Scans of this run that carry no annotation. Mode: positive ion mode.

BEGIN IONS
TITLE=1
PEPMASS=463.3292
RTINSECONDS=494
95.087 5
163.114 5
165.094 30
166.098 6
177.093 8
191.109 5
427.370 9
460.347 7
461.330 49
463.328 100
END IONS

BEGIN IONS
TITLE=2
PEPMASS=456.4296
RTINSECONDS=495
121.103 24
147.120 37
199.029 35
340.283 39
369.359 35
427.397 24
428.404 25
453.340 40
453.390 37
456.431 100
END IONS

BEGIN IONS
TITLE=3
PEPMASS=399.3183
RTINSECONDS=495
135.118 4
149.062 4
197.014 5
397.300 23
397.334 8
399.316 100
END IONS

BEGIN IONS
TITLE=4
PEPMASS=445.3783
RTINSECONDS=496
107.088 7
145.105 7
165.094 7
175.116 8
191.111 8
287.207 13
427.363 10
428.373 8
442.331 14
443.338 100
END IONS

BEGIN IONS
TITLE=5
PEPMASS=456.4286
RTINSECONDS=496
123.118 43
135.121 71
149.137 36
175.152 39
369.352 60
409.397 36
427.404 58
453.341 53
454.353 59
456.430 100
END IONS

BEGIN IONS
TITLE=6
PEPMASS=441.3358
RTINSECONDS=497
95.088 73
107.088 60
109.103 57
121.103 93
133.105 53
159.119 100
177.167 87
201.166 57
287.206 59
439.330 53
END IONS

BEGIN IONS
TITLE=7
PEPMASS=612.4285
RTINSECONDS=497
117.094 1
267.158 2
315.102 2
317.178 2
561.255 1
609.357 2
609.422 11
609.925 5
610.425 5
612.428 100
END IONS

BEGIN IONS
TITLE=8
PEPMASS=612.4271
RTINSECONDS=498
269.143 2
275.036 1
315.104 2
317.176 1
561.256 1
609.421 5
609.920 4
610.350 1
610.425 2
612.427 100
END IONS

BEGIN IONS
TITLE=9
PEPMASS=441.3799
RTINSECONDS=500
109.102 14
119.087 16
123.119 14
133.103 21
135.119 18
137.135 15
147.118 15
173.136 14
405.355 21
439.327 100
END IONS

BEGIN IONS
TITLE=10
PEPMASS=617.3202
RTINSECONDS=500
179.070 13
269.141 23
315.104 36
477.997 15
540.016 42
558.028 15
613.930 27
614.440 27
615.459 23
617.319 100
END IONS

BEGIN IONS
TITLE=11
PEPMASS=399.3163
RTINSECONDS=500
137.062 42
156.138 6
163.078 4
177.096 9
243.075 5
397.299 11
397.364 5
399.316 100
END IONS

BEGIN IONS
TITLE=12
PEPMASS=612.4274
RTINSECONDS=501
117.092 1
259.041 1
269.142 2
315.105 1
389.175 1
609.347 1
609.418 2
609.918 1
610.424 1
612.426 100
END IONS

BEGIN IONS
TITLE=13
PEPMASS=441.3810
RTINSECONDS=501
107.085 25
109.104 32
123.119 33
135.120 26
163.152 28
175.151 28
187.152 25
201.167 25
423.371 37
439.328 100
END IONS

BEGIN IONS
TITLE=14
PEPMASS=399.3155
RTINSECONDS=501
137.062 25
177.094 9
380.325 5
397.303 15
399.315 100
END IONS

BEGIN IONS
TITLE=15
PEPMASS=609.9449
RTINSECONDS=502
117.094 51
175.136 41
331.221 27
389.252 37
447.300 24
505.346 41
606.453 23
606.903 32
607.430 100
608.424 80
END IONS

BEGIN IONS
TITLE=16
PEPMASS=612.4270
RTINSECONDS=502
117.093 1
269.138 1
315.099 1
447.300 1
505.348 1
609.368 1
609.422 3
609.917 1
610.424 1
612.427 100
END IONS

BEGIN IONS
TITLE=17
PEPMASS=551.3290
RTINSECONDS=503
449.261 8
450.261 3
451.277 4
477.257 10
478.264 3
495.263 5
548.408 3
549.310 14
549.378 7
551.329 100
END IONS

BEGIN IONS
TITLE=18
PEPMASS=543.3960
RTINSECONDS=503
251.059 2
337.111 4
397.300 2
505.305 3
540.368 2
540.410 2
540.446 2
541.322 2
541.419 18
543.399 100
END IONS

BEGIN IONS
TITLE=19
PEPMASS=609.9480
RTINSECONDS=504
117.093 35
175.134 21
215.132 26
389.259 20
447.302 31
606.412 78
606.913 100
607.417 81
607.915 27
608.424 55
END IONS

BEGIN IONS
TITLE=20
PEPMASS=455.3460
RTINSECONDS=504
135.118 3
187.150 3
203.185 2
297.195 2
435.332 4
437.351 9
438.357 3
452.329 13
453.394 18
455.344 100
END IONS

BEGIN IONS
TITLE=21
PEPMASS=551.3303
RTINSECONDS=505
384.214 2
449.257 8
451.276 5
477.255 10
478.258 2
495.264 7
548.376 3
549.316 10
549.392 4
551.331 100
END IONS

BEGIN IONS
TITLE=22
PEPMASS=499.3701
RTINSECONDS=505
109.102 2
158.968 2
261.117 2
322.873 2
496.350 2
496.424 2
497.294 3
497.332 4
497.388 12
499.371 100
END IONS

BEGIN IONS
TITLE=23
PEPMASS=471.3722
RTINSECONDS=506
107.088 3
119.087 2
121.101 2
135.119 2
187.042 3
337.112 3
425.354 2
453.346 2
469.348 5
471.376 100
END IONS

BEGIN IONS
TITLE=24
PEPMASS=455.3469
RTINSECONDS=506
121.103 3
147.118 3
163.151 3
407.337 3
435.333 3
452.330 6
452.530 3
453.340 11
453.394 17
455.344 100
END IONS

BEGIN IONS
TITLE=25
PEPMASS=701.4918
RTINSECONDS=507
184.076 8
306.285 3
310.293 1
365.143 2
697.936 1
698.475 4
698.587 2
699.455 4
699.512 5
701.495 100
END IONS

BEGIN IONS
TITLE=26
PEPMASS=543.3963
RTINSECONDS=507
118.087 5
337.109 15
540.368 75
540.465 6
540.870 46
541.309 8
541.375 34
541.419 35
541.875 7
543.395 100
END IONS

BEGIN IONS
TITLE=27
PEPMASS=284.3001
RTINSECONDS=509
88.078 9
95.087 4
102.092 8
116.106 4
284.300 100
END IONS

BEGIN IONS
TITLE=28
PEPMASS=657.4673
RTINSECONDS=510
305.174 1
311.297 1
589.364 1
653.886 1
654.462 2
654.720 1
654.952 1
655.475 3
655.922 1
657.468 100
END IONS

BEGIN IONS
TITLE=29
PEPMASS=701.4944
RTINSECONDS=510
184.077 15
306.286 4
307.289 4
337.113 4
365.142 4
697.965 4
698.488 7
698.541 4
699.483 16
701.494 100
END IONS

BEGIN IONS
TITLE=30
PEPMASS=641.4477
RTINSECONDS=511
117.093 1
175.135 1
233.175 1
305.163 4
505.342 1
638.382 1
638.437 2
638.922 1
639.442 4
641.449 100
END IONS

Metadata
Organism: Homo sapiens
Mass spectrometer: impact
Study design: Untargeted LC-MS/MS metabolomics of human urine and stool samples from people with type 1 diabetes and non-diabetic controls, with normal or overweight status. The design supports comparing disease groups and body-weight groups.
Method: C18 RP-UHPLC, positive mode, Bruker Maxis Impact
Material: Stool
Title: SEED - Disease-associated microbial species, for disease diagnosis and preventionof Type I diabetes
